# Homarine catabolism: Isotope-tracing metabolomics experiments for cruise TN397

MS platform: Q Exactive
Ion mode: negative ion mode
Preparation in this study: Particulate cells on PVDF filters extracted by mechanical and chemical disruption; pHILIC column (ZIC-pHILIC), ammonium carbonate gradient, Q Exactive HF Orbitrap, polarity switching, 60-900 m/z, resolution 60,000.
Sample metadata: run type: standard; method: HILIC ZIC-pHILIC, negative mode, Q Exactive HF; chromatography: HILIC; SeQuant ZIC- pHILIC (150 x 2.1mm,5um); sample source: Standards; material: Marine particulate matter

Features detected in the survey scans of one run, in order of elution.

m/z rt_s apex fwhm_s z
128.9671 914 1.2e5 9 -
94.9632 914 4.6e4 30 -
171.1385 914 4.5e4 12 -
229.0845 914 4.2e4 6 -
88.9870 914 3.8e5 12 -
102.9877 914 4.9e4 30 -
156.9425 914 4.5e4 62 -
93.0003 914 4.0e4 9 -
129.0548 916 6.4e4 27 -
167.0569 916 5.5e4 15 -
109.0034 916 4.4e4 6 -
114.0551 916 3.9e4 7 -
80.0243 917 4.7e4 8 -
117.0449 918 8.7e4 30 -
141.0662 918 5.5e4 9 -
187.0735 918 5.1e4 10 -
92.0131 918 4.4e4 9 -
61.0011 920 3.9e5 5 -
61.0175 920 2.9e5 7 -
122.0714 920 5.4e4 21 -
237.1245 921 4.6e4 8 -
214.0805 922 6.8e4 29 -
213.0888 922 5.1e4 6 -
149.9619 922 5.0e4 19 -
172.0704 922 3.7e4 6 -
155.0356 924 5.7e4 15 -
176.0460 924 5.6e4 49 -
115.0058 924 5.6e4 17 -
86.0236 926 4.8e5 117 -
176.0574 926 4.8e4 17 -
137.0712 926 4.7e4 24 -
119.0436 926 3.9e4 6 -
160.0622 926 1.1e5 16 -
108.0445 926 4.8e4 7 -
93.0196 926 4.7e4 19 -
194.9783 926 4.7e4 6 -
190.0619 926 4.3e4 8 -
124.0589 926 3.8e4 14 -
113.0346 927 1.6e5 92 -
199.0622 927 5.1e4 28 -
239.1056 927 4.4e4 20 -
132.0388 927 4.2e4 12 -
182.0566 927 3.9e4 9 -
138.0301 928 1.1e5 37 -
139.0617 928 4.7e4 22 -
213.0890 928 4.4e4 11 -
134.0545 928 3.8e4 15 -
61.0358 929 1.0e5 10 -
61.0267 929 9.2e4 12 -
99.0553 929 5.5e4 31 -
149.0349 929 4.9e4 40 -
180.0775 929 3.9e4 14 -
108.0324 930 4.4e4 10 -
263.9123 931 5.0e4 11 -
61.0022 932 1.4e5 4 -
82.0481 932 5.1e4 17 -
93.0003 932 4.5e4 23 -
61.9982 933 1.4e5 47 -
237.0896 933 4.2e4 9 -
187.0735 933 4.1e4 6 -
151.0392 933 3.9e4 13 -
201.0780 934 1.4e5 14 -
176.0825 934 6.7e4 52 -
122.0714 934 5.6e4 6 -
243.1001 934 5.5e4 44 -
230.1049 934 5.4e4 40 -
91.0390 934 5.3e4 39 -
162.0303 934 4.9e4 25 -
172.0511 934 4.7e4 29 -
255.1002 934 4.5e4 12 -
141.0297 934 4.5e4 14 -
124.0144 934 4.1e4 8 -
146.0464 934 4.1e4 16 -
110.0369 934 4.1e4 9 -
83.0321 934 3.7e4 16 -
162.0780 936 1.1e5 8 -
123.0303 936 5.5e4 20 -
129.0549 937 6.2e4 8 -
213.0891 937 5.2e4 9 -
76.9869 938 4.6e5 16 -
61.0040 938 7.4e4 10 -
66.0166 938 6.9e4 21 -
149.0542 938 5.2e4 16 -
172.9574 938 4.4e4 13 -
61.0049 940 4.6e4 6 -
272.9243 940 3.8e4 7 -
180.0774 942 5.6e4 12 -
141.0661 942 5.1e4 7 -
92.0260 942 4.8e4 11 -
168.0774 942 3.7e4 8 -
147.0558 942 3.7e4 11 -
97.0033 943 5.6e4 9 -
208.9497 943 4.2e4 29 -
153.0298 943 4.2e4 22 -
167.0569 943 4.1e4 8 -
78.9178 949 4.2e4 20 -
144.0196 950 4.2e4 9 -
194.9057 950 4.0e4 10 -
61.0367 950 5.9e4 20 -
237.8711 950 4.7e4 18 -
172.0511 951 7.2e4 6 -
146.0464 951 4.6e4 11 -
61.0175 952 4.4e5 5 -
61.0267 952 1.0e5 21 -
112.0507 952 4.1e4 5 -
237.0895 953 5.6e4 25 -
155.0455 953 4.2e4 13 -
92.0131 953 3.9e4 16 -
240.8710 954 7.7e4 16 -
125.0712 954 5.1e4 45 -
214.0818 955 7.0e4 6 -
241.0845 955 6.0e4 12 -
127.0140 955 4.2e4 16 -
201.0892 955 3.7e4 9 -
134.0715 956 1.9e5 55 -
160.0703 956 5.4e4 13 -
76.9902 957 4.5e5 101 -
138.0665 957 3.3e5 63 -
123.0191 957 1.6e5 36 -
93.0196 957 7.5e4 37 -
213.0890 957 7.0e4 19 -
164.0572 957 6.3e4 16 -
230.1049 957 5.5e4 14 -
137.0712 957 5.5e4 26 -
149.0825 957 5.2e4 7 -
256.9469 957 4.7e4 59 -
134.0463 957 4.0e4 6 -
149.0349 957 4.0e4 20 -
208.9498 958 8.1e4 9 -
205.1596 958 6.8e4 77 -
147.0557 958 5.2e4 8 -
185.0463 958 5.0e4 10 -
168.0409 958 4.5e4 12 -
157.0115 959 5.5e4 8 -
182.0468 959 4.5e4 12 -
135.0192 960 8.1e4 21 -
111.0077 960 4.4e4 12 -
83.0321 960 3.7e4 7 -
110.0356 961 3.4e5 5 -
137.0541 961 6.3e4 47 -
141.0661 961 5.9e4 38 -
141.0297 961 5.2e4 12 -
133.9843 962 2.0e5 154 -
190.0731 962 1.7e5 37 -
135.0555 962 1.6e5 136 -
165.0776 962 1.5e5 34 -
169.0514 962 1.4e5 5 -
92.0325 962 1.3e5 36 -
119.0605 962 1.1e5 54 -
225.0893 962 8.8e4 10 -
200.0575 962 8.4e4 24 -
214.0801 962 8.3e4 23 -
199.0623 962 7.7e4 23 -
211.0737 962 7.6e4 27 -
96.0193 962 6.9e4 28 -
93.0277 962 6.3e4 80 -
180.0774 962 6.1e4 22 -
158.0547 962 5.9e4 36 -
139.0617 962 5.3e4 20 -
162.0303 962 5.1e4 38 -
124.0588 962 4.4e4 20 -
153.0298 962 3.9e4 6 -
102.0268 962 1.3e5 22 -
115.0292 962 9.4e4 10 -
85.0032 962 5.9e4 108 -
229.0845 962 5.3e4 33 -
112.0507 962 5.1e4 6 -
68.0243 963 6.0e4 19 -
131.0435 963 4.9e4 30 -
207.9532 963 4.7e4 18 -
114.0551 964 4.2e4 26 -
103.0390 965 3.3e5 197 -
172.9764 966 9.0e4 20 -
158.0353 966 8.2e4 6 -
203.0572 966 7.0e4 10 -
126.0664 966 4.9e4 12 -
187.0734 966 4.9e4 9 -
112.0030 966 4.7e4 12 -
164.0573 966 4.5e4 15 -
174.9406 966 4.0e4 7 -
133.0592 967 1.4e5 19 -
99.0553 967 7.1e4 21 -
213.0891 967 7.1e4 23 -
230.1049 967 6.4e4 17 -
170.0467 967 4.3e4 24 -
92.0131 967 3.9e4 5 -
149.0461 968 2.9e5 37 -
173.0827 968 2.0e5 45 -
146.0352 968 1.9e5 12 -
122.0714 968 8.4e4 8 -
153.0298 968 6.0e4 20 -
80.0243 968 5.7e4 45 -
135.0385 968 5.7e4 76 -
151.0699 968 5.6e4 10 -
178.0730 968 5.2e4 6 -
232.0842 968 4.8e4 12 -
255.1003 968 4.7e4 9 -
219.0886 968 4.6e4 13 -
156.9425 968 3.9e4 11 -
61.0013 969 3.1e5 6 -
176.0460 969 5.9e4 24 -
154.0615 971 7.4e4 57 -
165.0410 971 5.8e4 27 -
83.0321 971 5.1e4 11 -
168.0409 971 4.9e4 8 -
152.0823 971 4.0e4 11 -
61.0270 972 1.0e5 36 -
94.0400 972 1.0e5 45 -
132.0388 972 7.6e4 47 -
61.0366 972 6.4e4 12 -
66.0166 972 5.4e4 22 -
119.0354 973 6.4e4 68 -
118.0037 973 4.6e4 12 -
119.0479 973 4.5e4 38 -
94.0288 974 2.0e5 100 -
119.0605 974 1.2e5 13 -
208.9498 974 6.0e4 15 -
205.1596 974 5.7e4 15 -
164.0653 974 5.6e4 62 -
239.1057 974 5.4e4 43 -
119.0435 974 4.9e4 15 -
207.0885 974 3.8e4 9 -
103.0292 975 3.8e4 6 -
177.0413 975 5.6e4 42 -
112.0507 975 5.4e4 16 -
126.0187 975 4.3e4 17 -
241.0847 975 4.1e4 14 -
102.9877 976 5.8e4 79 -
188.0938 977 5.9e4 22 -
264.9116 977 3.7e4 15 -
123.0303 978 6.7e4 22 -
68.0243 978 6.1e4 16 -
222.9298 978 3.8e4 9 -
101.0598 979 1.7e5 47 -
61.9982 979 1.1e5 16 -
147.0557 979 6.7e4 41 -
115.0055 979 5.0e4 33 -
99.9247 979 4.6e4 18 -
109.0034 979 4.3e4 17 -
61.0174 980 4.0e5 12 -
78.9178 980 5.9e4 19 -
171.1386 980 4.6e4 20 -
61.0107 981 5.9e4 13 -
172.0511 981 5.0e4 42 -
82.9599 982 6.3e4 107 -
155.0455 982 4.7e4 39 -
123.0667 982 4.2e4 15 -
91.0390 982 3.8e4 6 -
82.0481 983 5.2e4 17 -
146.0464 983 4.9e4 11 -
153.0663 983 4.1e4 14 -
227.0762 983 3.9e4 27 -
220.0840 985 5.4e4 6 -
137.0712 985 4.9e4 8 -
129.0185 986 9.0e4 9 -
237.0894 987 7.1e4 7 -
255.1004 987 4.1e4 9 -
61.0431 988 5.9e4 7 -
93.0003 989 4.2e4 33 -
207.9532 990 4.5e4 7 -
114.0551 990 4.4e4 17 -
61.0268 991 8.2e4 26 -
167.0569 992 4.9e4 20 -
131.0435 992 4.5e4 15 -
168.0410 992 4.4e4 17 -
126.0188 992 3.9e4 4 -
124.0588 994 4.4e4 10 -
132.0298 994 4.0e4 7 -
80.0107 994 3.9e4 6 -
80.0243 995 5.8e4 51 -
199.0622 995 5.1e4 12 -
61.0175 996 2.9e5 8 -
162.0303 996 6.2e4 19 -
68.0243 996 5.5e4 12 -
153.0299 996 4.5e4 9 -
121.0591 997 5.4e4 25 -
213.0892 998 6.8e4 18 -
66.0167 998 6.8e4 12 -
256.9469 998 5.3e4 21 -
230.1048 998 4.5e4 17 -
136.0145 998 4.0e4 7 -
78.9178 999 4.8e4 14 -
146.0465 999 6.5e4 13 -
99.9248 999 5.6e4 19 -
61.0085 999 5.2e4 24 -
151.0699 999 4.7e4 30 -
232.0843 999 4.1e4 14 -
224.0942 999 4.1e4 21 -
129.0549 1000 7.2e4 23 -
118.0037 1000 4.4e4 13 -
208.9497 1001 5.7e4 26 -
118.9259 1001 4.4e4 19 -
61.0271 1002 8.6e4 22 -
100.9982 1002 4.8e4 8 -
139.0617 1003 3.7e4 9 -
134.0460 1005 4.3e4 7 -
203.0935 1007 7.9e4 52 -
213.0892 1007 6.9e4 16 -
157.0115 1007 5.9e4 38 -
164.0572 1007 5.7e4 8 -
188.0938 1007 5.6e4 29 -
255.1003 1007 5.4e4 20 -
122.0544 1007 5.2e4 18 -
144.0196 1007 4.5e4 7 -
132.0388 1007 4.4e4 20 -
201.0891 1007 4.3e4 10 -
185.0464 1008 5.8e4 53 -
153.0298 1008 5.3e4 10 -
110.0369 1008 4.1e4 8 -
61.0014 1009 2.7e5 9 -
161.0926 1009 1.1e5 21 -
131.0817 1009 6.3e4 17 -
191.0194 1010 4.3e4 13 -
119.0479 1010 4.2e4 7 -
61.9982 1014 1.1e5 6 -
61.0043 1014 7.9e4 23 -
126.0187 1014 3.8e4 15 -
214.0806 1015 5.8e4 18 -
96.0445 1016 6.2e4 36 -
243.1002 1016 6.2e4 55 -
146.0464 1016 5.4e4 14 -
160.0703 1016 4.9e4 22 -
114.0551 1016 4.8e4 25 -
241.0845 1016 4.4e4 18 -
168.0408 1016 3.8e4 12 -
218.0683 1016 3.8e4 7 -
156.9424 1017 4.5e4 31 -
167.0569 1017 4.1e4 5 -
219.0885 1017 3.8e4 4 -
83.0321 1017 3.7e4 8 -
205.1596 1018 5.6e4 49 -
163.0700 1018 3.7e4 7 -
117.9277 1019 1.5e5 58 -
194.9056 1019 1.4e5 58 -
213.0890 1019 7.0e4 7 -
118.0038 1019 5.0e4 23 -
136.0144 1019 4.4e4 9 -
134.8937 1019 4.2e4 9 -
182.0468 1019 3.7e4 8 -
114.9331 1020 6.6e4 43 -
108.0323 1020 4.2e4 9 -
61.0431 1022 4.9e4 6 -
89.9798 1022 4.4e4 20 -
124.0588 1022 4.1e4 12 -
199.0736 1023 6.6e4 67 -
229.0844 1023 5.1e4 35 -
135.9703 1023 3.9e4 6 -
155.0455 1023 3.8e4 15 -
263.9122 1025 5.0e4 13 -
172.0511 1025 4.8e4 32 -
61.0367 1025 4.8e4 6 -
255.1003 1026 4.4e4 19 -
168.0409 1026 4.0e4 28 -
124.0144 1026 4.0e4 12 -
207.0885 1026 4.0e4 28 -
164.0571 1026 3.9e4 11 -
61.0269 1027 1.0e5 33 -
165.0410 1028 6.1e4 13 -
168.0772 1028 6.0e4 9 -
149.0825 1028 4.8e4 11 -
112.0031 1028 4.3e4 19 -
103.0290 1029 3.9e4 13 -
214.0798 1030 5.7e4 39 -
121.0591 1031 5.9e4 13 -
256.9469 1031 4.9e4 21 -
131.0435 1032 5.1e4 53 -
171.1385 1034 5.4e4 40 -
123.0384 1034 5.0e4 51 -
182.0468 1035 4.9e4 12 -
190.0619 1035 4.1e4 36 -
222.9298 1035 3.8e4 9 -
123.0667 1036 4.4e4 56 -
112.0507 1036 4.3e4 20 -
164.0653 1037 5.1e4 13 -
68.0243 1037 4.8e4 7 -
241.0844 1037 4.2e4 12 -
162.0303 1038 5.7e4 5 -
127.0140 1038 4.4e4 29 -
207.0885 1038 4.4e4 16 -
134.0545 1039 5.8e4 17 -
149.0349 1039 5.5e4 48 -
124.0143 1039 5.4e4 15 -
102.0186 1039 4.5e4 22 -
219.0884 1039 4.4e4 5 -
153.0299 1040 5.5e4 13 -
92.0131 1040 5.4e4 47 -
123.0303 1040 5.1e4 41 -
83.0321 1040 5.1e4 5 -
110.0369 1041 4.8e4 15 -
151.0699 1041 3.7e4 7 -
139.0617 1042 4.8e4 17 -
155.0455 1042 4.7e4 12 -
167.0569 1042 4.6e4 8 -
156.0407 1042 3.9e4 14 -
61.0273 1043 9.3e4 6 -
102.9877 1044 5.2e4 16 -
149.9620 1045 5.9e4 26 -
146.0464 1045 6.3e4 29 -
102.0550 1046 7.0e4 62 -
61.0367 1046 5.2e4 17 -
